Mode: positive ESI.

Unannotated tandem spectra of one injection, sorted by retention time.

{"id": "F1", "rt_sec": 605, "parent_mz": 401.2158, "mzs": [87.0249,117.9607,124.0910,135.9718,148.1181,148.9645,149.1361,208.0367,208.9114,220.8728,233.1520,276.9702,278.0834,286.9376,291.0752,292.0918,295.0057,296.9800,327.1391,328.0592,333.1870,352.6768,353.1779,353.2159,353.6738,354.1787,358.0051,368.0019,378.0022,384.0013,387.0136,389.7075,389.7441,399.2342,399.3112,401.2207], "intensities": [4,6,5,4,5,4,6,4,6,4,4,4,5,4,4,6,5,5,4,7,4,23,11,4,9,6,4,5,5,4,7,7,6,4,100,6]}

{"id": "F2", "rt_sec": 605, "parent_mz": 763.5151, "mzs": [89.0606,98.0735,101.0703,102.0729,102.1300,129.9878,201.0920,223.8069,273.1774,291.8553,314.1925,337.1985,368.1142,372.2570,391.2972,405.2550,437.3492,446.2845,533.8330,583.9047,607.3417,664.3260,678.9467,683.4589,705.4650,706.1556,706.8120,707.1434,707.1742,719.0163,721.0571,740.4965,760.6910,761.3146,761.5926,763.5097], "intensities": [7,7,100,7,7,7,6,10,9,7,8,7,9,9,6,6,6,6,8,6,6,7,7,6,7,13,10,6,8,6,6,7,15,6,12,9]}

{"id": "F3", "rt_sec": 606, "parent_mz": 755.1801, "mzs": [96.0452,178.1321,201.1279,271.2531,328.0378,366.2276,417.2350,419.1793,419.2521,429.2671,501.3090,603.5510,609.3997,653.1913,685.4236,686.4593,723.2811,723.4819,728.4847,731.3216,735.2377,735.4671,736.9857,751.4144,751.5013,752.4450,753.0518,753.1866,755.1808], "intensities": [9,8,10,7,6,7,9,8,7,7,6,16,6,8,11,7,8,8,8,7,8,10,10,15,16,7,10,8,100]}

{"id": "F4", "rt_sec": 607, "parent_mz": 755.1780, "mzs": [162.1005,175.1310,200.9989,223.1363,237.1535,267.8463,302.9798,315.0560,344.9001,354.9058,374.9028,381.1526,392.3029,393.2554,399.2415,425.1927,439.2924,443.2245,471.0374,483.2399,484.2166,525.3330,540.3566,699.4802,710.9828,720.5338,739.5061,751.5033,752.3085,752.7614,752.9685,753.4344,753.5287,755.1780], "intensities": [9,10,11,13,9,13,9,13,10,10,10,10,9,13,10,13,9,9,10,9,11,10,11,9,9,11,9,14,9,10,12,16,23,100]}

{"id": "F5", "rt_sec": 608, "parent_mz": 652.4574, "mzs": [157.0721,167.1572,174.0807,311.2702,327.3117,344.2178,361.9014,368.3307,381.3894,385.1802,398.3572,415.2293,429.2103,435.2804,461.2279,482.9910,501.8128,511.0361,559.3898,574.6657,595.3498,597.5240,608.3902,613.0244,636.4868,649.4089,649.4630,649.5057,649.5791,649.6291,649.9802,650.4681,650.6282,650.6874,652.4626], "intensities": [9,7,7,7,7,7,9,8,7,8,8,7,7,9,7,9,10,7,7,13,7,10,8,8,11,8,24,16,17,13,16,8,11,14,100]}

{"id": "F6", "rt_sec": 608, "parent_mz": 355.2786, "mzs": [81.0690,123.0400,155.9809,165.1145,177.0909,179.1325,187.9434,225.0709,239.1800,297.1721,311.1111,313.1990,339.0124,353.1930,353.3506,355.2810], "intensities": [8,15,5,5,5,5,4,6,5,4,5,4,5,10,10,100]}

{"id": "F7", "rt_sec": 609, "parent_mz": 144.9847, "mzs": [89.0737,103.9432,115.9599,121.9651,123.9633,131.9619,133.9619,144.9823], "intensities": [3,4,2,100,10,91,2,43]}

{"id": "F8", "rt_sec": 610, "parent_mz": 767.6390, "mzs": [97.0534,101.0851,153.1195,217.1057,233.1810,263.1319,273.1260,284.9735,292.0685,325.0153,383.2578,388.0620,437.2205,450.3144,462.8055,474.0510,511.8296,513.3096,520.3377,522.3497,600.8483,629.7668,667.3583,676.8978,681.5088,682.5179,697.4935,730.4625,732.4219,763.6486,764.5182,764.6020,764.8049,765.0607,765.2256,767.6355], "intensities": [5,7,5,4,5,4,4,5,3,6,5,4,6,4,6,5,4,4,4,4,4,6,4,5,7,6,5,4,6,6,8,6,4,4,8,100]}

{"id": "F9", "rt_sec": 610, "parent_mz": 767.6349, "mzs": [81.0319,97.1026,101.0756,115.9672,137.0517,177.0135,198.1451,217.0965,225.1672,237.1125,311.1981,324.0459,336.9697,343.1720,371.2623,373.2002,377.8954,387.2039,393.2240,397.2944,410.3412,483.0880,487.3036,554.3765,589.5111,612.3259,669.0948,707.5112,711.4880,725.0325,763.6233,764.5702,765.4318,765.5213,765.8639,767.6381], "intensities": [3,3,6,4,3,3,3,3,3,4,4,3,5,3,5,3,4,3,3,3,3,4,3,3,3,3,4,3,3,4,3,4,5,5,3,100]}

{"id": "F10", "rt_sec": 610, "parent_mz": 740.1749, "mzs": [123.0483,131.0515,158.9944,166.0162,174.0881,219.1659,233.1834,255.1616,275.0877,289.1035,320.8846,325.1568,339.8979,341.0209,344.2012,369.1935,402.2574,409.2841,417.0656,459.2905,475.9243,476.8397,572.9930,603.4767,605.3105,656.9604,668.6887,700.0074,702.7880,716.2172,726.1607,737.5325,737.5733,738.5143,738.6132,740.1660], "intensities": [24,20,17,17,17,15,17,17,17,26,21,15,19,15,17,19,19,15,15,15,23,20,15,15,17,14,19,14,16,17,16,21,23,25,16,100]}

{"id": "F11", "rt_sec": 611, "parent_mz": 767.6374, "mzs": [81.0295,117.0954,129.0174,151.0749,175.1352,223.0586,223.0825,235.1541,251.0929,265.1456,267.1133,306.2130,319.1359,335.1782,354.9062,359.2905,360.9797,378.8092,429.3509,463.5607,464.9972,482.8352,488.3080,601.5201,645.0505,703.4915,725.4932,735.5671,744.2814,745.5600,764.5474,764.6943,764.8567,765.3375,765.6034,767.6368], "intensities": [3,4,5,3,7,3,3,4,3,3,3,4,3,3,5,3,4,4,4,5,3,4,4,3,3,3,4,4,6,4,4,7,7,3,3,100]}

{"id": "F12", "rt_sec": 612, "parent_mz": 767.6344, "mzs": [101.0699,117.0915,151.0842,170.9771,237.1103,261.1321,264.1739,279.1128,284.1060,286.7722,311.1537,330.1999,347.0060,347.1405,352.1471,359.2375,371.0915,377.2299,391.2182,394.1610,435.1659,467.3113,662.4521,667.4559,705.9914,708.1588,716.1441,737.0108,747.4390,753.2152,753.4514,763.6789,764.5144,765.5282,765.6483,767.6404], "intensities": [4,5,3,3,3,4,4,3,3,4,3,3,3,3,3,3,3,3,4,3,4,3,3,3,3,3,4,3,3,4,4,3,5,4,4,100]}

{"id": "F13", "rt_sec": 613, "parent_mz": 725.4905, "mzs": [123.0411,177.1178,185.1135,196.1307,215.1501,234.0824,237.0607,248.1665,268.1309,271.1383,273.1664,277.9604,284.1777,301.1020,311.1546,318.9468,337.2359,381.1891,383.9313,424.1649,467.8140,532.9990,543.8157,555.9409,618.3925,685.4302,686.4293,721.9727,722.4114,723.5312,723.6028], "intensities": [11,17,14,17,18,14,13,13,13,12,12,10,10,11,12,16,17,11,16,12,13,12,11,13,10,100,32,12,20,10,59]}

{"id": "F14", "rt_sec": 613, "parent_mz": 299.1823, "mzs": [134.0917,167.1096,168.9874,178.9646,257.1563,297.1865,297.2406,299.1818], "intensities": [6,8,5,7,8,8,7,100]}

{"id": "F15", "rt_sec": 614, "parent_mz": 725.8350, "mzs": [87.0441,115.9639,169.0879,186.1260,193.7720,302.1947,313.2156,327.2759,374.2546,380.2443,401.2832,447.2918,471.1172,487.3329,503.3290,612.9017,620.7571,685.4354,686.4395,687.4393,692.3331,707.2255,722.5981,723.2961,723.4937,723.6145,723.8080,724.0952,724.1768,725.8292], "intensities": [9,7,9,8,7,10,13,7,8,9,8,13,7,9,8,7,8,85,33,28,9,12,13,11,23,59,10,9,11,100]}

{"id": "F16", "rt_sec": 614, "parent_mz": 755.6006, "mzs": [180.0789,239.1280,245.1474,261.1317,263.1022,283.1599,305.8748,336.8884,363.1696,385.1855,398.2219,419.3143,421.8904,440.8669,604.4102,613.3201,656.4600,664.1084,674.5186,684.5088,695.8065,719.0300,731.9712,738.4954,739.5034,740.0009,748.2490,751.6125,753.0311,753.3504,753.5374,755.5992], "intensities": [8,9,9,8,7,10,10,8,8,7,10,9,10,7,7,7,9,10,8,8,8,14,11,8,7,11,11,8,14,12,8,100]}

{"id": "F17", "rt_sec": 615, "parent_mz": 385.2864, "mzs": [129.9844,153.0676,156.9861,167.9841,189.1313,190.8928,206.8670,209.0763,220.8585,276.9510,295.1433,362.9501,383.2771,383.3086,385.2920], "intensities": [5,5,13,7,6,6,5,5,5,7,5,6,23,14,100]}

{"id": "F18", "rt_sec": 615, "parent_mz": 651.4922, "mzs": [101.0724,123.0957,141.1629,147.0672,177.0647,211.0392,227.1338,263.2072,264.2621,291.1966,294.0544,321.0702,327.1884,336.0800,337.1842,337.2157,353.1950,357.2762,378.7965,381.1373,383.1666,440.8222,483.0074,564.4208,589.5610,637.8594,648.4491,648.5970,649.3509,649.4504,649.5715,651.4905], "intensities": [10,4,4,4,4,5,4,4,4,5,4,4,4,4,5,4,4,4,4,5,4,5,5,5,6,4,9,4,6,7,8,100]}

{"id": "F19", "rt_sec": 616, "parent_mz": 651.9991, "mzs": [128.0839,145.1210,160.0840,175.1310,203.0701,255.0796,257.1318,264.2687,277.1513,292.2960,312.2666,329.1501,367.3108,369.3773,377.1447,377.1948,389.2537,416.2384,482.9950,501.1931,505.7452,507.9922,583.2635,608.7388,620.9130,648.4393,648.5659,649.1126,649.4501,649.5802,650.0075,650.4621,651.9949], "intensities": [8,7,9,8,6,6,7,10,6,7,12,6,9,6,6,7,7,6,8,9,7,6,7,6,7,9,7,7,22,12,10,8,100]}

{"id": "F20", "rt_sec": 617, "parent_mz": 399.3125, "mzs": [95.0375,113.0702,115.9640,120.9580,130.0993,133.9565,138.9496,155.0492,158.9879,190.8984,191.9584,195.0985,197.0420,208.1086,209.0753,215.1227,224.1111,226.9451,231.0552,242.0830,245.9333,253.1020,255.1249,267.1553,271.1162,308.9962,333.0163,337.1669,343.1342,355.1942,360.8393,367.9980,386.9955,393.9815,397.2986,399.3091], "intensities": [4,4,7,3,3,3,3,4,3,2,3,3,3,3,4,2,5,3,3,3,3,2,3,3,3,2,3,3,3,4,3,4,5,3,14,100]}

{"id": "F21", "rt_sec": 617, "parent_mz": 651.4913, "mzs": [109.1004,143.0415,205.0801,215.1508,225.0157,239.0849,262.8541,282.2797,312.2694,336.2313,345.1539,345.2454,352.0670,362.9205,395.3317,407.2285,419.3221,484.1909,589.5338,590.4628,630.8887,632.5147,640.0085,648.1940,648.4478,649.4215,649.6008,649.7688,651.4917], "intensities": [5,5,7,6,4,5,5,5,5,4,4,4,5,4,6,4,4,5,5,4,4,5,4,6,19,9,7,7,100]}

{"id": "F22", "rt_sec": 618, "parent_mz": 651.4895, "mzs": [81.0303,132.9877,172.9775,173.0850,181.0965,218.1156,226.0248,233.1785,293.1947,311.2900,312.7667,315.0868,351.1622,369.3624,385.1939,424.9495,434.9504,438.8011,481.2787,498.3811,536.8198,545.3616,609.0121,621.4247,625.7919,647.7705,647.9244,648.4443,648.5161,648.5511,649.1115,649.3406,649.4572,649.5306,649.5659,651.4899], "intensities": [5,6,5,6,5,5,5,6,7,6,6,5,5,5,5,6,7,6,6,6,7,5,5,5,6,12,5,5,6,6,7,5,6,5,8,100]}

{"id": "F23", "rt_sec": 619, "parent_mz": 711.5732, "mzs": [115.9559,123.0764,181.0819,189.0493,190.9057,207.1000,237.1114,264.1791,271.0665,273.1868,274.2100,293.1684,306.0041,331.2564,349.3522,384.1795,390.3088,393.7763,429.2741,467.2192,523.0079,541.3970,542.7585,612.4204,653.0421,668.9969,669.9037,708.6578,709.4334,709.5088,709.5721,711.5709], "intensities": [7,6,5,6,5,7,6,6,7,9,6,5,5,9,6,5,4,5,10,6,5,5,6,5,8,5,5,12,6,12,4,100]}

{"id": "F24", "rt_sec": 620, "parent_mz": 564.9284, "mzs": [80.9461,111.0802,115.9591,125.0245,151.0745,179.0345,203.0510,207.1363,217.0813,218.1052,221.1137,227.0218,227.0956,240.0730,241.0161,248.8559,256.1098,260.9497,281.1508,281.2982,282.2826,310.3069,330.8519,332.1742,335.1845,358.9700,395.1667,396.9773,433.3264,495.3396,521.7684,561.5327,562.3842,562.5597,563.3658,564.9315], "intensities": [8,11,13,14,8,9,12,8,9,9,10,8,9,11,9,10,10,10,8,16,12,8,8,15,13,8,9,8,8,11,10,16,8,65,9,100]}

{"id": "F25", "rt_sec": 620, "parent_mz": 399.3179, "mzs": [107.0887,113.0719,114.0575,115.9627,117.9569,126.9721,130.9585,131.0746,134.9942,157.9990,159.9668,160.9455,164.9604,183.0600,185.9611,190.9190,215.9121,226.9275,227.9358,265.1379,269.1218,289.0055,289.9529,299.8735,311.9495,312.2833,330.9854,343.2180,353.9600,359.9893,368.0360,379.3156,383.2308,396.1975,397.2414,397.3038], "intensities": [54,32,36,54,51,41,42,54,39,34,34,34,41,36,53,31,31,36,31,39,44,42,42,29,39,32,51,36,31,32,63,51,34,39,64,100]}

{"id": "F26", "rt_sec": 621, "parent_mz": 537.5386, "mzs": [117.0696,117.9598,137.0426,137.9630,173.0758,201.1040,203.0692,216.9209,237.1612,270.9934,281.2982,282.2766,283.2852,290.7956,293.1790,299.2984,300.3051,301.8364,309.1678,318.7841,327.0847,328.2300,335.2001,343.1067,411.1632,432.3200,435.3003,466.3368,482.9101,487.4667,489.8205,508.2157,511.3081,534.2819,535.3904,537.5391], "intensities": [8,7,10,7,7,7,14,8,6,7,28,100,29,6,6,21,8,6,10,7,11,8,7,6,8,10,6,7,6,9,8,7,6,11,9,61]}

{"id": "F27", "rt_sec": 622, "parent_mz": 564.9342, "mzs": [82.9268,113.0530,121.1009,163.0607,173.0703,188.0417,248.8570,253.1706,265.1104,280.1211,281.2952,283.1767,305.1181,307.1158,309.2996,312.3245,377.1591,381.1918,396.9009,421.1400,430.2738,431.1709,449.2014,462.9237,477.3403,479.9585,489.2772,491.1915,505.3137,524.8855,525.0258,561.5301,562.3166,562.5737,563.3644,564.9262], "intensities": [16,12,9,9,10,12,8,8,8,9,27,11,8,12,15,13,8,12,11,10,9,9,14,15,9,9,11,12,8,10,8,33,15,40,29,100]}

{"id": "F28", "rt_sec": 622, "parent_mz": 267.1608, "mzs": [93.0719,99.0476,129.9756,209.1218,220.0806,248.1184,249.1853], "intensities": [100,45,53,42,53,63,50]}

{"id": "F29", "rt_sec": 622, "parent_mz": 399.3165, "mzs": [114.0767,117.9596,126.9630,127.0725,135.0712,135.9697,143.1026,162.9724,174.9610,177.9842,193.0848,196.0715,211.0569,226.9016,229.9218,246.9226,247.1390,258.1011,260.0024,264.0246,301.1020,307.9560,309.9843,324.9821,340.2149,359.0011,369.1534,376.9998,378.0068,378.9895,386.9944,395.9505,397.0184,397.2516,397.2903,397.3176], "intensities": [23,67,25,34,30,20,24,41,25,66,25,57,25,25,24,27,38,25,33,30,30,25,37,29,27,25,25,27,35,20,32,47,27,52,100,62]}

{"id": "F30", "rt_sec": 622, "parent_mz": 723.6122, "mzs": [101.1041,115.0764,161.1022,161.1168,197.0811,215.1462,217.0837,239.0869,239.2262,241.9634,249.0534,322.9102,324.2039,389.2151,438.7892,442.9942,525.3424,666.2862,679.4588,682.4484,685.4391,720.4565,720.5114,721.4633,721.5043,723.6149], "intensities": [7,7,8,6,7,8,7,7,9,6,7,7,9,7,6,8,12,6,6,6,54,9,7,17,9,100]}

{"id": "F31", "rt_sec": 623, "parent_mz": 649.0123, "mzs": [129.9951,173.0748,251.0924,253.2849,265.2577,307.1366,356.1451,365.1888,373.2637,384.9383,403.3202,431.0912,447.3109,477.1872,481.3279,546.9340,565.4893,585.5222,600.4485,630.6247,632.5668,640.9869,645.4392,645.4855,645.5745,646.1954,646.4666,646.5537,646.7628,647.0907,647.3301,647.4451], "intensities": [49,47,40,51,47,55,40,40,43,40,53,41,58,40,49,41,40,47,40,38,57,40,68,98,49,64,51,75,51,40,62,100]}

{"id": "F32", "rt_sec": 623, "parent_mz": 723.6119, "mzs": [187.1082,215.1458,221.1119,237.1129,283.2597,302.7096,313.2046,317.1750,344.9028,348.0063,409.2715,425.0880,427.2491,444.6813,467.3212,495.3959,525.3484,554.9253,584.9376,634.6793,677.4830,685.4374,686.4530,687.4120,700.0887,719.9922,720.1513,720.5079,720.8341,723.6122], "intensities": [3,5,3,3,4,5,3,3,4,4,4,4,3,3,3,5,3,4,4,4,4,18,6,3,4,3,6,5,6,100]}

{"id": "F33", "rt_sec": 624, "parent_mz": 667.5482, "mzs": [117.9546,125.0817,171.0984,181.0847,193.0982,196.0738,235.1028,245.1181,281.9127,287.0711,315.9939,321.1223,329.2027,333.2118,353.2380,359.2087,373.2214,418.2481,418.9678,496.2690,498.3103,541.8423,553.1290,581.3542,597.5071,624.9452,627.0855,664.4567,665.2892,665.3724,665.4363,665.4742,665.5162,665.6381,667.5558], "intensities": [10,7,7,7,8,6,9,7,10,7,6,8,8,6,6,8,8,6,6,6,8,7,7,7,6,7,7,7,13,6,13,9,9,7,100]}

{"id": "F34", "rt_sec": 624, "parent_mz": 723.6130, "mzs": [81.0284,164.1174,173.0993,175.0349,203.0648,217.1009,235.0558,235.1347,273.1083,279.0835,299.0858,302.2055,339.0024,345.2373,437.7813,467.3053,530.2985,548.1367,606.3718,619.2861,685.4323,686.4258,706.9648,720.3301,720.4746,721.5164,721.5920,723.6152], "intensities": [3,3,3,3,3,3,4,4,3,4,3,3,3,3,3,3,3,2,2,3,9,5,3,3,4,10,4,100]}

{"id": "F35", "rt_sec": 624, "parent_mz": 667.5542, "mzs": [158.9668,165.0571,179.1030,190.0843,237.1632,251.1410,268.8101,275.0008,295.0659,299.0654,305.1385,325.1611,327.1332,339.1696,363.1623,367.2915,371.1487,493.9210,499.2088,505.3299,515.2635,535.0313,559.5311,581.3029,619.0674,629.4154,630.9502,663.4632,664.4120,664.5134,664.9362,664.9792,665.3041,665.3680,665.5401,667.5474], "intensities": [3,5,4,5,4,4,4,3,5,5,4,5,3,3,4,8,4,4,7,3,3,3,5,4,5,5,4,5,7,5,4,4,12,4,4,100]}

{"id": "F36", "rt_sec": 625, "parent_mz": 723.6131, "mzs": [158.9690,166.1181,197.1178,209.0828,232.1562,286.8576,336.1697,379.3283,409.2666,468.3257,551.3350,665.4625,676.3213,681.5666,683.5029,685.4377,686.4280,703.9686,720.1647,720.5683,720.6229,720.8134,721.1630,721.3611,721.5193,721.5825,721.8165,723.6118], "intensities": [3,3,3,3,3,3,3,3,3,3,3,3,3,3,3,8,7,4,4,3,3,3,4,6,3,3,2,100]}

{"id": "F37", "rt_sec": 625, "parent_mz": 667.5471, "mzs": [133.0024,173.0896,225.0735,247.0909,248.9787,263.1721,278.1105,293.0867,294.1042,295.1582,309.1755,335.1898,343.1359,375.2919,403.1494,438.2862,497.0123,498.9941,499.1142,500.9722,502.2221,503.1999,543.2290,583.8777,585.8688,586.4437,596.2941,608.4030,618.7437,658.7267,664.3786,664.4453,664.9372,665.2861,665.4454,667.5460], "intensities": [6,5,5,15,5,5,5,4,4,6,7,5,5,5,4,8,5,5,4,8,4,6,5,5,5,5,10,6,5,5,4,9,7,6,11,100]}

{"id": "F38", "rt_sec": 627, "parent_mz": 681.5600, "mzs": [99.0793,117.9578,123.0418,159.0793,163.0730,179.0033,200.9669,234.0187,265.1039,291.0710,299.2828,324.2787,349.0833,353.2027,371.2535,375.2044,399.1897,415.1766,428.8696,436.7400,455.1497,495.2624,517.9943,559.5087,570.1381,595.4854,612.9234,651.9968,679.4668,679.5172,679.5694,681.5685], "intensities": [14,6,9,8,9,8,7,5,6,6,6,7,6,6,6,6,7,6,6,6,8,8,6,6,6,6,6,6,5,11,25,100]}

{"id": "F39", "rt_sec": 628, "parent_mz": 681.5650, "mzs": [123.0298,144.9859,145.0254,159.0757,162.1084,197.0585,217.1045,235.1043,281.1353,286.2747,287.1438,300.8552,301.0436,329.0071,329.1555,351.0356,372.1658,413.1543,434.7830,490.8004,545.3409,565.9188,575.9810,582.8763,585.4802,593.2866,599.3315,608.2920,624.7641,651.5130,665.4047,666.4425,679.3577,679.5571,679.5848,681.5603], "intensities": [7,6,8,7,8,9,5,7,7,8,6,9,13,9,5,6,7,5,6,11,7,6,6,6,10,7,5,6,8,10,7,7,14,18,23,100]}

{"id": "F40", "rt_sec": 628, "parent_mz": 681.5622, "mzs": [153.1344,195.1026,207.1023,247.0213,253.1084,261.0387,296.0152,323.0120,339.9032,344.2085,349.0504,378.3782,398.8202,453.3189,458.7481,510.0188,511.0345,524.9586,534.2462,633.5368,637.4503,639.0056,651.4822,652.0106,652.5022,677.4203,678.0275,678.4948,679.3544,679.4420,679.5918,679.7424,681.5698], "intensities": [11,7,12,9,8,7,7,8,10,11,8,11,11,11,8,8,8,8,11,9,9,8,7,8,9,8,9,11,8,9,31,9,100]}
